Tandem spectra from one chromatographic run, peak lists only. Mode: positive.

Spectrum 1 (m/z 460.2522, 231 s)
334.161 [1000]
318.167 [381]
335.166 [363]
317.162 [258]
288.147 [203]
110.071 [189]
170.089 [189]
136.075 [171]
217.092 [154]
168.076 [148]
232.108 [128]
319.172 [123]
186.121 [114]
262.131 [107]

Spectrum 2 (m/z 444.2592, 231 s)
154.097 [1000]
319.176 [332]
217.097 [111]
155.100 [79]
320.178 [74]
103.086 [63]
142.097 [49]
180.100 [37]
140.082 [36]
302.151 [33]
261.122 [29]
137.071 [28]

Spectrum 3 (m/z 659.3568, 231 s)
229.154 [1000]
333.141 [459]
228.096 [348]
246.105 [251]
230.158 [171]
315.123 [119]
659.357 [113]
493.283 [107]
226.155 [93]
376.221 [87]
215.138 [86]
272.165 [82]
245.134 [72]
288.115 [68]

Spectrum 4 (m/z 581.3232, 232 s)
213.159 [1000]
185.163 [979]
312.226 [413]
136.074 [125]
86.099 [118]
214.158 [104]
579.329 [91]
313.222 [87]
235.140 [84]
303.164 [74]
186.166 [71]
175.118 [68]
199.146 [66]
200.140 [54]

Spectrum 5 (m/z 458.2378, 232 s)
334.163 [1000]
335.164 [229]
170.092 [118]
317.159 [117]
333.154 [115]
168.079 [100]
318.167 [55]
289.131 [55]
332.148 [52]
180.100 [44]
288.155 [43]
458.234 [43]
166.087 [41]
336.164 [36]

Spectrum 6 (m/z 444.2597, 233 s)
154.097 [1000]
319.176 [384]
318.169 [230]
217.097 [93]
320.179 [83]
155.101 [71]
103.087 [56]
180.101 [39]
142.100 [31]
302.152 [29]
261.124 [23]

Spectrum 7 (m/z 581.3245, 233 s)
213.158 [1000]
185.166 [547]
136.077 [278]
312.225 [143]
235.140 [131]
186.168 [102]
344.175 [91]
313.233 [69]
314.241 [66]
283.177 [64]
447.298 [64]
256.146 [62]
263.143 [62]
464.221 [62]

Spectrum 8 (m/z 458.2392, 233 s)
334.162 [1000]
333.152 [207]
335.165 [201]
332.144 [184]
317.157 [144]
170.090 [121]
168.079 [88]
318.163 [81]
232.106 [71]
273.134 [68]
336.170 [53]
180.098 [52]
275.150 [40]
257.136 [39]

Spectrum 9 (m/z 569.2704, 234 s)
237.122 [1000]
265.116 [284]
229.117 [145]
238.126 [126]
110.070 [105]
235.120 [82]
183.115 [78]
412.180 [74]
133.085 [72]
120.079 [72]
247.110 [66]
431.138 [65]
236.118 [64]
166.059 [60]

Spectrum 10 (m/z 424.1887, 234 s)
180.101 [1000]
124.075 [129]
181.104 [128]
303.169 [39]
138.089 [36]

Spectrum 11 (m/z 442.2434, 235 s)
318.166 [1000]
154.096 [405]
319.171 [366]
217.096 [64]
273.132 [50]
320.174 [41]
259.153 [41]
103.087 [37]
155.100 [30]
302.149 [29]
245.137 [27]
317.158 [21]
274.139 [20]

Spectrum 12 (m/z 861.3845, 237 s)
861.394 [1000]
337.177 [100]
270.118 [75]
600.286 [65]
226.072 [62]
743.128 [61]
182.082 [60]
247.124 [60]
462.231 [60]
437.333 [55]
596.302 [53]
754.303 [52]

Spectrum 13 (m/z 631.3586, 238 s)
628.402 [1000]
629.403 [740]
497.307 [557]
480.280 [361]
398.240 [342]
271.140 [333]
469.311 [303]
384.223 [287]
243.138 [220]
498.307 [218]
199.179 [212]
214.117 [198]
452.284 [161]
133.086 [144]

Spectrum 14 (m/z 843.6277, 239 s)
843.630 [1000]
204.082 [162]
841.392 [115]
156.073 [85]
325.115 [79]
407.252 [74]
828.357 [69]
478.156 [68]
186.075 [64]
719.271 [61]
788.421 [61]
373.079 [59]
603.255 [57]
820.305 [57]

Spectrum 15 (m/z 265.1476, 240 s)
263.077 [1000]
204.031 [593]
245.069 [454]
205.035 [218]
217.076 [170]
246.074 [141]
222.039 [117]
189.081 [95]
177.077 [89]
144.101 [61]
218.076 [58]
79.057 [54]
95.089 [50]
162.076 [49]

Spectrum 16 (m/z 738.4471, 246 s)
133.085 [1000]
177.110 [914]
89.060 [337]
239.154 [224]
287.145 [165]
371.226 [157]
327.204 [152]
309.186 [149]
283.177 [145]
195.114 [138]
221.140 [135]
411.215 [128]
111.041 [126]
199.093 [124]

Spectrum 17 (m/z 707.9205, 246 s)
217.118 [1000]
133.085 [322]
330.181 [286]
364.183 [222]
477.244 [214]
495.263 [212]
348.192 [177]
467.264 [158]
449.249 [133]
478.262 [125]
693.355 [95]
131.070 [91]
221.143 [89]
177.102 [82]

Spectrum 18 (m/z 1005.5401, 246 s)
531.250 [1000]
532.255 [378]
1005.534 [361]
694.324 [200]
312.229 [150]
284.137 [113]
475.286 [94]
859.460 [88]
385.184 [77]
533.259 [60]
695.321 [58]
793.386 [46]
759.420 [43]
572.339 [39]

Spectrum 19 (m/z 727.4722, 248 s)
271.136 [1000]
497.306 [981]
384.220 [857]
398.237 [768]
469.310 [531]
172.068 [513]
227.174 [506]
285.153 [499]
199.178 [467]
727.463 [451]
452.290 [419]
498.301 [401]
214.118 [354]
480.275 [331]

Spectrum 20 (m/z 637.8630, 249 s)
227.173 [1000]
326.239 [513]
199.178 [472]
199.142 [186]
327.243 [105]
228.178 [105]
425.305 [101]
200.180 [89]
397.311 [73]
136.075 [72]
489.307 [59]
171.146 [58]
312.223 [54]
281.218 [51]

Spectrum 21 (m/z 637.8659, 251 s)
227.175 [1000]
326.244 [578]
199.180 [324]
425.315 [200]
199.147 [134]
228.179 [128]
397.317 [125]
136.074 [100]
200.184 [89]
86.097 [88]
327.247 [85]
489.309 [80]
588.378 [71]
312.228 [69]

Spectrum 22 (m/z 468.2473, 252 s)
344.170 [1000]
156.074 [774]
285.157 [580]
110.071 [349]
345.169 [319]
343.168 [272]
346.177 [161]
120.074 [131]
271.134 [130]
422.303 [123]
466.295 [99]
269.122 [90]
279.100 [90]
207.151 [88]

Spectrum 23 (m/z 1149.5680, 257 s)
175.061 [1000]
337.119 [237]
439.370 [104]
338.114 [86]
1142.879 [71]
191.089 [68]
168.020 [64]
207.067 [63]
303.196 [59]
290.097 [56]
487.092 [55]
617.229 [54]
468.318 [53]
513.135 [53]

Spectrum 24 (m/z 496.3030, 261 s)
184.072 [1000]
398.338 [265]
356.141 [107]
234.124 [100]
227.097 [98]
110.069 [89]
172.053 [87]
152.078 [85]
306.215 [82]
358.130 [80]
128.027 [79]
334.193 [76]
187.083 [74]
159.090 [74]

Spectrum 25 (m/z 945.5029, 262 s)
439.353 [1000]
421.339 [563]
141.018 [389]
440.360 [316]
422.346 [235]
163.058 [175]
457.363 [174]
423.355 [133]
159.027 [124]
597.379 [121]
381.302 [102]
145.049 [98]
458.368 [96]
149.129 [82]

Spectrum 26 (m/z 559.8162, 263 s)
248.123 [1000]
199.179 [954]
227.173 [810]
147.076 [798]
531.257 [492]
326.241 [431]
284.138 [296]
385.189 [284]
228.178 [232]
256.144 [224]
263.135 [219]
159.089 [214]
489.304 [195]
277.152 [193]

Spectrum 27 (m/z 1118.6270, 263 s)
531.256 [1000]
1118.635 [522]
532.253 [253]
694.318 [179]
588.378 [149]
425.312 [70]
972.571 [64]
533.252 [62]
793.387 [58]
695.310 [53]
489.297 [51]
475.285 [43]
589.374 [43]
794.373 [39]

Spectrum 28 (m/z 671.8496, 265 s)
199.144 [1000]
362.210 [338]
136.076 [302]
171.148 [264]
363.208 [117]
200.150 [101]
317.184 [92]
597.318 [85]
387.187 [81]
172.158 [78]
137.070 [72]
573.288 [70]
442.738 [67]
635.289 [67]

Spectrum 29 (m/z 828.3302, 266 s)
180.100 [1000]
303.168 [963]
301.151 [945]
526.160 [192]
181.103 [185]
302.160 [148]
403.092 [140]
528.176 [140]
500.604 [81]
591.306 [81]
529.176 [80]
304.170 [75]
466.230 [72]
204.088 [67]

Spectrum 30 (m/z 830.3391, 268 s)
303.165 [1000]
180.098 [587]
181.103 [126]
403.089 [124]
528.175 [111]
304.167 [95]
305.169 [52]
301.155 [44]
302.155 [39]
361.189 [31]
404.092 [31]
200.144 [30]
396.128 [29]
530.200 [29]

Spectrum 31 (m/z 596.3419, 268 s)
344.168 [1000]
345.171 [585]
343.162 [407]
470.258 [191]
593.325 [140]
346.175 [126]
468.239 [124]
469.246 [104]
594.328 [94]
596.348 [53]
471.262 [39]
285.159 [22]

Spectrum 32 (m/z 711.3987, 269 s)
227.173 [1000]
326.242 [922]
199.177 [383]
425.309 [361]
588.374 [207]
327.239 [188]
199.143 [162]
426.312 [144]
228.178 [137]
489.304 [119]
397.316 [98]
475.290 [97]
171.149 [95]
589.377 [94]

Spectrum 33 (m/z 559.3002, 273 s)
269.135 [1000]
270.149 [129]
203.144 [122]
180.098 [113]
344.151 [98]
337.243 [89]
285.104 [84]
339.142 [79]
213.166 [76]
231.181 [70]
400.041 [69]
109.100 [66]
237.166 [63]
241.138 [62]

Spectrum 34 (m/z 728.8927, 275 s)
213.158 [1000]
312.223 [711]
185.163 [367]
214.159 [204]
475.282 [190]
235.142 [156]
313.225 [154]
447.293 [101]
263.137 [100]
491.748 [98]
608.312 [80]
223.141 [79]
367.161 [79]
267.208 [76]

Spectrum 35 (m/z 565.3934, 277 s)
565.397 [1000]
547.379 [103]
180.102 [95]
175.118 [91]
337.109 [71]
138.101 [65]
386.155 [62]
243.963 [60]
132.097 [60]
222.050 [58]
143.089 [57]
193.084 [57]
269.127 [56]
137.054 [55]

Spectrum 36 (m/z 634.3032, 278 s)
332.137 [1000]
180.100 [911]
333.137 [276]
303.164 [267]
181.107 [202]
301.152 [168]
304.172 [162]
314.128 [120]
165.092 [109]
124.074 [67]
182.100 [67]
511.338 [66]
95.088 [65]
315.123 [65]

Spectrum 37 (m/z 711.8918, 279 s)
227.173 [1000]
326.242 [634]
425.309 [500]
306.143 [383]
475.291 [369]
588.381 [280]
199.177 [273]
166.087 [246]
230.118 [237]
560.377 [221]
426.314 [214]
228.176 [207]
180.101 [185]
327.246 [179]

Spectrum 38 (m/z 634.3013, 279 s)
180.101 [1000]
332.136 [858]
333.139 [223]
303.168 [183]
304.176 [82]
315.131 [52]
84.083 [50]
314.125 [45]
295.146 [41]
166.083 [39]
242.185 [34]
329.136 [34]
124.079 [34]
334.157 [34]

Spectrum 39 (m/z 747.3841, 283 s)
355.264 [1000]
373.275 [479]
356.269 [169]
374.278 [161]
180.101 [93]
444.265 [85]
303.178 [81]
281.089 [77]
227.177 [60]
593.339 [58]
301.148 [54]
101.073 [51]
143.084 [48]
460.208 [48]

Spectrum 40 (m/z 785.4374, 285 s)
227.174 [1000]
326.241 [934]
425.308 [576]
588.370 [384]
199.179 [335]
327.244 [262]
489.299 [259]
426.312 [173]
397.312 [163]
785.434 [156]
589.372 [156]
199.142 [141]
475.285 [137]
228.176 [123]

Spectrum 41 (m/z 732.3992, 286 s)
442.247 [1000]
318.168 [575]
443.245 [366]
440.229 [136]
319.174 [120]
317.162 [84]
180.100 [75]
732.405 [65]
607.322 [52]
441.221 [52]
444.247 [43]
467.248 [41]
299.138 [40]
359.161 [40]

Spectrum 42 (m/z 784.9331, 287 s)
326.242 [1000]
227.174 [833]
425.311 [700]
588.376 [461]
784.931 [302]
199.179 [297]
489.301 [233]
475.290 [202]
589.377 [164]
397.317 [162]
327.243 [156]
426.314 [150]
560.379 [139]
199.143 [115]

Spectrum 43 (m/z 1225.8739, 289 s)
373.271 [1000]
817.582 [550]
391.282 [428]
355.261 [339]
818.584 [298]
374.275 [282]
799.572 [160]
392.286 [116]
356.264 [96]
819.589 [85]
800.573 [73]
375.278 [44]
781.563 [42]
801.581 [22]

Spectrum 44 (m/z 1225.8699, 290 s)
373.273 [1000]
817.589 [408]
391.284 [380]
355.262 [324]
374.276 [225]
818.587 [193]
392.288 [149]
799.578 [110]
800.568 [86]
356.268 [70]
409.289 [54]
819.591 [51]
395.110 [34]
375.272 [28]

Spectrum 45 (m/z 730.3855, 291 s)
442.244 [1000]
318.166 [821]
440.224 [509]
443.243 [179]
317.158 [174]
441.229 [132]
319.171 [110]
730.382 [107]
607.324 [100]
444.254 [91]
305.159 [45]
654.838 [43]
427.260 [42]
136.053 [41]

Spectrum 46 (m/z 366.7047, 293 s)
166.085 [1000]
318.165 [959]
319.176 [180]
124.076 [154]
317.159 [147]
167.091 [146]
291.164 [129]
300.133 [113]
125.081 [83]
108.082 [76]
148.075 [70]
302.152 [68]
288.150 [54]
180.092 [54]

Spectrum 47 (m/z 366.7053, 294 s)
318.168 [1000]
166.087 [764]
319.179 [174]
124.077 [119]
167.090 [106]
317.163 [105]
148.075 [72]
273.139 [44]
144.099 [41]
274.148 [38]
125.086 [34]
109.069 [33]
122.060 [33]
305.170 [33]

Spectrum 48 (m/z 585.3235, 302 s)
355.257 [1000]
356.263 [218]
373.271 [165]
213.160 [80]
374.274 [63]
357.271 [57]
337.256 [56]
463.194 [50]
245.147 [49]
161.131 [48]
255.207 [44]
241.193 [39]
199.144 [39]
221.146 [38]

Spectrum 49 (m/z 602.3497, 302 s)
166.086 [1000]
355.265 [746]
148.073 [404]
356.265 [264]
373.276 [224]
133.087 [121]
299.137 [118]
478.189 [102]
273.162 [94]
291.162 [90]
191.105 [76]
289.153 [70]
174.086 [67]
271.140 [67]

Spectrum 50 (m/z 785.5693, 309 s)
379.291 [1000]
361.286 [332]
380.294 [183]
362.280 [142]
120.082 [46]
290.207 [44]
429.262 [43]
305.226 [39]
629.349 [39]
273.168 [36]
365.312 [36]
376.049 [36]
379.163 [35]
381.171 [33]

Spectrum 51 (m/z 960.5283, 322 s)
423.359 [1000]
441.370 [980]
163.057 [265]
424.360 [253]
141.017 [251]
599.390 [229]
442.377 [186]
145.049 [175]
405.349 [125]
600.397 [122]
203.180 [118]
321.076 [112]
159.025 [109]
217.193 [102]

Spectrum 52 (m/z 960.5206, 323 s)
441.369 [1000]
423.361 [866]
163.059 [289]
424.365 [279]
442.378 [273]
141.017 [250]
599.392 [232]
159.028 [165]
145.050 [122]
217.193 [108]
203.180 [101]
339.091 [96]
321.082 [88]
247.200 [87]

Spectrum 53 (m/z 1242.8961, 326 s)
817.587 [1000]
426.321 [819]
834.613 [563]
818.589 [522]
835.619 [284]
427.325 [235]
373.273 [135]
819.593 [134]
836.621 [84]
355.262 [45]
839.567 [43]
374.276 [36]
428.328 [36]
799.576 [34]

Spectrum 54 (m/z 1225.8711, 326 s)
817.591 [1000]
818.594 [524]
373.272 [443]
819.597 [139]
374.276 [121]
799.578 [118]
355.261 [117]
800.584 [62]
391.283 [59]
356.264 [27]
820.596 [23]
781.569 [21]

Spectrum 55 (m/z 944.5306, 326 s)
441.370 [1000]
423.359 [889]
442.372 [458]
424.362 [350]
599.388 [190]
141.017 [171]
163.061 [132]
203.176 [130]
305.085 [123]
221.187 [118]
129.054 [116]
247.207 [101]
405.350 [100]
309.115 [95]

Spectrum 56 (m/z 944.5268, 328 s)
441.373 [1000]
423.362 [944]
442.377 [482]
424.364 [365]
599.397 [196]
129.053 [174]
147.064 [151]
405.352 [135]
217.195 [134]
247.208 [125]
309.117 [118]
203.176 [117]
141.020 [112]
305.088 [104]

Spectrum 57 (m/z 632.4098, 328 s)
355.258 [1000]
373.267 [430]
356.259 [258]
374.270 [116]
431.266 [80]
465.246 [71]
483.257 [54]
447.244 [49]
319.231 [44]
426.317 [37]
337.245 [33]
226.087 [33]
632.412 [31]
483.228 [30]

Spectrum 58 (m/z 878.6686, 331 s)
470.380 [1000]
417.334 [486]
399.323 [358]
381.312 [347]
418.336 [244]
471.396 [208]
400.324 [131]
472.306 [130]
475.342 [121]
374.283 [108]
373.273 [107]
414.298 [100]
413.304 [97]
453.365 [96]

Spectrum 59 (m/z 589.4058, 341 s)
180.100 [1000]
303.168 [280]
343.161 [197]
301.151 [108]
344.172 [101]
124.075 [62]
468.251 [39]
181.102 [38]
302.152 [38]
131.084 [32]
219.173 [32]
421.346 [26]
469.247 [26]
135.113 [26]

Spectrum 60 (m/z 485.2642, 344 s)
162.112 [1000]
413.304 [191]
426.200 [177]
342.164 [114]
163.118 [109]
165.088 [97]
145.099 [94]
191.104 [86]
255.204 [74]
103.037 [74]
324.150 [72]
367.298 [66]
123.085 [60]
263.169 [58]

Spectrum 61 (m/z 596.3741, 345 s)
180.099 [1000]
303.164 [256]
188.066 [238]
205.093 [180]
181.103 [168]
337.250 [148]
304.169 [96]
541.340 [82]
345.178 [64]
124.073 [61]
343.161 [56]
344.161 [48]
338.259 [43]
468.242 [41]

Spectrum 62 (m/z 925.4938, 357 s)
423.362 [1000]
145.047 [378]
424.362 [240]
922.001 [229]
127.037 [187]
405.353 [186]
141.015 [155]
217.197 [147]
413.267 [136]
179.177 [132]
365.314 [104]
235.203 [103]
201.161 [97]
163.061 [83]

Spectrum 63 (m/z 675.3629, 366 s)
499.334 [1000]
500.333 [465]
498.315 [215]
501.336 [135]
675.363 [131]
281.096 [117]
165.085 [90]
112.046 [77]
166.093 [77]
498.274 [77]
102.063 [73]
223.094 [69]
137.097 [63]
181.081 [63]

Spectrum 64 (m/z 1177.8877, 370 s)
357.276 [1000]
375.287 [391]
358.280 [272]
785.588 [158]
376.289 [101]
786.593 [74]
393.299 [61]
359.282 [33]
787.598 [25]
749.567 [24]

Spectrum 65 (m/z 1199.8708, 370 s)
415.283 [1000]
433.294 [269]
416.286 [259]
807.576 [196]
808.580 [132]
417.294 [62]
434.295 [44]
357.279 [43]
155.068 [26]
809.585 [21]

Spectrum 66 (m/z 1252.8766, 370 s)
415.278 [1000]
807.578 [712]
155.072 [340]
433.285 [339]
808.576 [275]
416.286 [260]
357.275 [220]
468.288 [183]
410.336 [143]
471.237 [143]
205.104 [135]
469.290 [123]
862.576 [123]
860.603 [113]

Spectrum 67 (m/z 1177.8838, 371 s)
357.277 [1000]
375.288 [340]
358.280 [252]
785.591 [103]
376.291 [91]
786.595 [57]
393.298 [54]
359.285 [32]
749.568 [24]
339.267 [23]

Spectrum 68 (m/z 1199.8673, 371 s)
415.279 [1000]
416.282 [286]
433.289 [252]
807.566 [167]
808.575 [86]
434.291 [62]
357.275 [47]
417.286 [40]
809.577 [23]

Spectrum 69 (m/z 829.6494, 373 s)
401.337 [1000]
383.327 [852]
357.280 [597]
402.343 [394]
358.279 [260]
419.348 [219]
420.353 [153]
365.325 [126]
384.328 [115]
189.163 [109]
366.313 [91]
299.259 [84]
215.183 [82]
255.206 [79]

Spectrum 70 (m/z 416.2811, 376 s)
416.277 [1000]
357.277 [969]
145.098 [581]
163.150 [570]
247.160 [493]
339.260 [451]
133.100 [414]
221.148 [414]
249.185 [364]
135.120 [346]
161.125 [343]
203.175 [340]
159.116 [338]
201.163 [330]

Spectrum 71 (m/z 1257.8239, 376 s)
473.239 [1000]
475.239 [343]
474.241 [294]
865.538 [246]
867.535 [176]
866.536 [163]
476.238 [56]
155.071 [46]
868.524 [44]
829.604 [33]
830.575 [31]
173.077 [27]
236.120 [26]
249.125 [25]

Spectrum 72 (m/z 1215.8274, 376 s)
823.534 [1000]
824.540 [847]
431.248 [428]
205.104 [166]
155.067 [141]
432.244 [139]
375.292 [103]
825.549 [98]
429.265 [95]
357.267 [89]
826.581 [65]
434.264 [64]
249.127 [58]
117.089 [57]

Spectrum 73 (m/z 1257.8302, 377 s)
473.239 [1000]
475.236 [387]
474.243 [306]
865.528 [262]
867.525 [116]
866.540 [92]
476.239 [70]
155.067 [62]
868.526 [49]
205.103 [33]
808.572 [31]
829.531 [30]
357.284 [25]
473.310 [23]

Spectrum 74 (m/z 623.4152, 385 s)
165.088 [1000]
337.105 [196]
166.095 [149]
141.014 [99]
291.122 [88]
291.158 [83]
585.353 [78]
149.098 [77]
239.040 [73]
264.066 [71]
325.151 [71]
416.233 [71]
337.181 [70]
308.152 [69]

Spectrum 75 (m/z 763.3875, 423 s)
421.235 [1000]
423.238 [148]
422.242 [125]
295.151 [121]
321.145 [121]
125.061 [97]
137.060 [95]
312.140 [84]
435.217 [80]
367.183 [72]
343.152 [70]
163.085 [67]
440.245 [66]
123.119 [62]

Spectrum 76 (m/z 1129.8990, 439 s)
359.292 [1000]
360.294 [218]
341.284 [146]
361.301 [56]
377.297 [44]
223.166 [42]
753.586 [33]
754.598 [30]
323.274 [29]
177.163 [28]
217.192 [27]
135.120 [25]
264.200 [25]
263.199 [25]

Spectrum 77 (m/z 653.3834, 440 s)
653.384 [1000]
295.125 [78]
209.082 [69]
231.098 [59]
194.078 [56]
365.183 [56]
317.098 [53]
341.148 [52]
651.302 [52]
197.095 [50]
123.044 [50]
488.334 [49]
142.051 [47]
395.243 [47]

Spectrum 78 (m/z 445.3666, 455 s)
165.091 [1000]
166.091 [200]
120.079 [162]
195.105 [75]
181.086 [69]
237.132 [63]
191.118 [52]
94.084 [48]
177.166 [47]
177.087 [45]
95.084 [44]
164.087 [44]
165.125 [44]
216.179 [44]

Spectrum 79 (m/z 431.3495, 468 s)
151.074 [1000]
191.108 [110]
152.077 [107]
217.120 [56]
175.072 [47]
165.090 [46]
123.042 [42]
177.089 [41]
179.100 [41]
123.084 [32]
137.131 [30]
135.078 [29]
221.115 [28]
431.348 [25]

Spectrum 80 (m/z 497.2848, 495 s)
497.289 [1000]
255.127 [69]
181.086 [62]
123.041 [54]
97.062 [46]
217.040 [41]
235.100 [38]
122.069 [37]
239.088 [37]
209.083 [36]
235.132 [34]
105.073 [33]
135.084 [33]
217.019 [32]

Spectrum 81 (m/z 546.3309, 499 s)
375.169 [1000]
319.107 [350]
431.232 [221]
376.174 [205]
235.136 [101]
320.114 [101]
432.243 [88]
97.098 [82]
197.078 [79]
139.073 [77]
245.070 [76]
487.283 [63]
263.049 [62]
237.107 [61]

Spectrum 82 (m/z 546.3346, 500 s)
375.170 [1000]
319.111 [288]
431.233 [181]
432.231 [151]
376.170 [150]
211.098 [78]
320.106 [71]
279.110 [61]
179.069 [55]
171.104 [45]
311.231 [44]
264.055 [43]
386.202 [43]
179.103 [42]

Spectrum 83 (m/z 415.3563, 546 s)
151.074 [1000]
123.084 [220]
205.117 [138]
191.104 [121]
223.091 [85]
219.134 [82]
209.072 [76]
265.098 [73]
159.121 [65]
191.147 [65]
137.085 [61]
211.096 [54]
173.097 [51]
173.014 [48]

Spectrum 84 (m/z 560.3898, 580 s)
560.383 [1000]
448.263 [450]
236.124 [407]
388.246 [325]
500.361 [219]
254.139 [164]
190.120 [161]
123.042 [125]
449.263 [120]
208.136 [115]
276.120 [114]
501.367 [85]
216.102 [79]
335.199 [72]

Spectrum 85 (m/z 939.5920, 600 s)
939.581 [1000]
528.283 [122]
416.177 [111]
582.232 [103]
472.240 [84]
109.103 [83]
693.364 [82]
493.226 [73]
369.158 [67]
153.054 [64]
471.227 [59]
676.366 [56]
355.163 [53]
619.444 [52]

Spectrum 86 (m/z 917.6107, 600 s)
527.293 [1000]
471.233 [852]
581.229 [678]
415.170 [654]
637.295 [550]
472.236 [326]
528.299 [326]
693.357 [284]
619.284 [278]
582.234 [238]
675.355 [225]
416.176 [206]
638.304 [162]
731.406 [135]

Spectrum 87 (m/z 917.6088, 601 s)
527.294 [1000]
415.172 [830]
471.230 [733]
581.232 [480]
637.292 [395]
528.299 [247]
582.235 [230]
416.176 [213]
472.240 [205]
563.225 [195]
731.409 [181]
675.347 [176]
693.358 [162]
619.280 [139]

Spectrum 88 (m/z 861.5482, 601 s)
415.173 [1000]
471.234 [870]
527.297 [649]
581.235 [419]
472.234 [360]
637.294 [262]
675.353 [229]
731.405 [219]
528.297 [200]
619.282 [199]
416.169 [183]
582.242 [169]
563.217 [144]
529.302 [112]

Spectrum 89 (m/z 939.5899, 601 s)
939.591 [1000]
582.239 [51]
750.414 [44]
471.236 [41]
528.288 [39]
638.307 [34]
472.240 [33]
164.098 [32]
416.178 [31]
581.225 [30]
584.365 [26]
295.162 [25]
732.449 [25]
733.409 [24]

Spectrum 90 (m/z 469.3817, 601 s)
469.383 [1000]
109.098 [129]
181.080 [66]
155.070 [63]
323.151 [56]
123.078 [54]
253.102 [51]
171.096 [50]
129.074 [43]
120.089 [42]
164.149 [42]
209.074 [42]
227.076 [42]
163.156 [40]

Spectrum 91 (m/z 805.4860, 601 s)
415.173 [1000]
471.236 [714]
527.298 [562]
416.178 [326]
472.239 [309]
528.302 [212]
731.410 [196]
637.302 [148]
137.054 [146]
267.117 [139]
563.226 [135]
581.240 [132]
289.271 [84]
319.076 [84]

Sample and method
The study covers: Homo sapiens, Bacteria
Instrument: Orbitrap Fusion
Preparation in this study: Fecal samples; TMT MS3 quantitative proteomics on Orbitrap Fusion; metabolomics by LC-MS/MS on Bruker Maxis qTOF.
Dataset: UC Severity Multiomics MSV000082094
